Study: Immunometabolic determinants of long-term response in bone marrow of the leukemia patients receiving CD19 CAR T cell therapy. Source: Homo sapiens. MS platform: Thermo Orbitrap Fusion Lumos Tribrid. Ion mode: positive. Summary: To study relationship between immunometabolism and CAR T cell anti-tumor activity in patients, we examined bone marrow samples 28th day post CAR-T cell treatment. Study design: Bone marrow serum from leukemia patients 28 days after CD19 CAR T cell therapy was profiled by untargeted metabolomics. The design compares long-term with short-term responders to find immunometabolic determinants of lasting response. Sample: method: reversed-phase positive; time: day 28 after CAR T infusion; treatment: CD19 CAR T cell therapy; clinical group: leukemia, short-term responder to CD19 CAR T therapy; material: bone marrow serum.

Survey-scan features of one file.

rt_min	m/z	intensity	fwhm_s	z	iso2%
11.65	359.316	5.6e6	3	-	-
11.65	566.430	3.7e6	4	-	-
11.65	376.342	2.1e6	2	-	-
11.65	267.268	1.3e6	3	-	-
11.65	391.357	8.2e5	9	-	-
11.65	457.260	6.9e5	2	-	-
11.66	575.467	3.1e6	8	-	-
11.66	521.420	2.2e6	4	1	-
11.66	190.999	1.8e6	6	-	-
11.66	523.435	1.8e6	4	-	-
11.66	503.409	1.5e6	6	1	-
11.66	505.425	1.1e6	7	1	-
11.66	508.280	1.0e6	5	-	-
11.67	284.295	3.5e6	3	1	-
11.67	543.402	1.3e6	7	-	-
11.68	615.460	5.1e6	8	1	-
11.68	593.477	2.5e6	6	1	-
11.68	591.460	2.3e6	7	1	-
11.68	248.059	1.1e6	2	-	-
11.68	403.357	7.2e5	5	-	-
11.68	546.328	6.9e5	35	-	-
11.68	371.101	4.9e6	3	1	-
11.68	355.070	3.6e6	3	-	-
11.68	178.290	2.8e6	4	-	-
11.68	445.120	1.8e6	2	-	-
11.68	718.507	1.0e6	3	-	-
11.68	794.558	1.0e6	8	-	-
11.68	223.064	1.0e6	2	-	-
11.68	429.089	9.8e5	2	-	-
11.68	748.524	8.4e5	25	-	-
11.68	515.371	7.9e5	4	-	-
11.69	747.726	9.9e5	11	-	-
11.69	794.355	9.1e5	7	-	-
11.69	762.532	7.9e5	11	-	-
11.69	251.201	7.3e5	2	-	-
11.69	310.311	7.0e5	2	-	-
11.70	745.521	8.5e5	7	-	-
11.70	791.553	7.7e5	9	-	-
11.72	537.192	1.7e6	3	-	-
11.72	765.337	8.6e5	6	-	-
11.72	727.112	8.6e5	8	-	-
11.72	347.226	7.6e5	18	-	-
11.73	765.536	9.0e5	4	-	-
11.73	736.118	7.0e5	4	-	-
11.74	526.483	6.9e5	14	-	-
11.76	577.483	4.7e6	12	1	-
11.76	595.493	2.7e6	12	1	-
11.76	640.551	1.7e6	17	1	-
11.76	569.418	1.2e6	3	-	-
11.76	547.436	1.2e6	3	-	-
11.76	747.527	8.8e5	8	-	-
11.76	756.732	7.3e5	6	-	-
11.77	559.472	2.2e6	15	1	-
11.77	279.232	2.1e6	8	-	-
11.77	652.412	9.6e5	7	-	-
11.77	689.488	7.6e5	8	-	-
11.77	435.347	7.4e5	15	-	-
11.77	756.331	7.2e5	12	-	-
11.77	651.412	7.0e5	16	-	-
11.77	592.494	6.9e5	15	-	-
11.78	612.520	2.7e6	11	1	-
11.78	297.243	8.7e5	6	-	-
11.79	391.252	7.3e5	28	-	-
11.81	123.080	5.0e6	30	-	-
11.81	178.287	2.2e6	2	-	-
11.81	557.456	2.2e6	7	1	-
11.81	330.228	1.3e6	63	-	-
11.81	773.944	6.9e5	8	-	-
11.82	597.449	2.1e6	15	1	-
11.83	178.289	3.0e6	4	-	-
11.83	776.945	1.0e6	12	-	-
11.83	488.322	1.0e6	69	-	-
11.83	348.238	9.8e5	33	-	-
11.83	738.921	9.5e5	9	-	-
11.83	620.525	8.7e5	8	-	-
11.83	740.522	8.4e5	28	-	-
11.83	768.550	7.0e5	15	-	-
11.83	806.363	6.9e5	8	-	-
11.84	767.939	7.3e5	9	-	-
11.85	141.983	4.3e6	2	-	-
11.85	735.916	7.0e5	5	-	-
11.87	1194.817	1.6e6	5	1	41
11.87	523.436	7.4e5	10	-	-
11.88	750.533	8.1e5	13	-	-
11.88	199.169	7.0e5	5	-	-
11.90	141.983	3.8e6	2	-	-
11.92	519.402	1.9e6	5	1	-
11.92	374.254	1.7e6	76	-	-
11.92	542.478	1.2e6	3	-	-
11.93	518.375	1.2e6	3	-	-
11.93	444.296	1.2e6	108	-	-
11.93	423.252	8.3e5	3	-	-
11.94	473.318	2.2e6	3	-	-
11.94	217.105	1.3e6	57	-	-
11.95	934.639	2.5e6	3	1	-
11.95	178.289	1.9e6	3	-	-
11.95	670.440	1.4e6	5	1	-
11.95	165.113	9.8e5	5	-	-
11.96	141.983	3.9e6	10	-	-
11.96	625.382	9.7e5	5	-	-
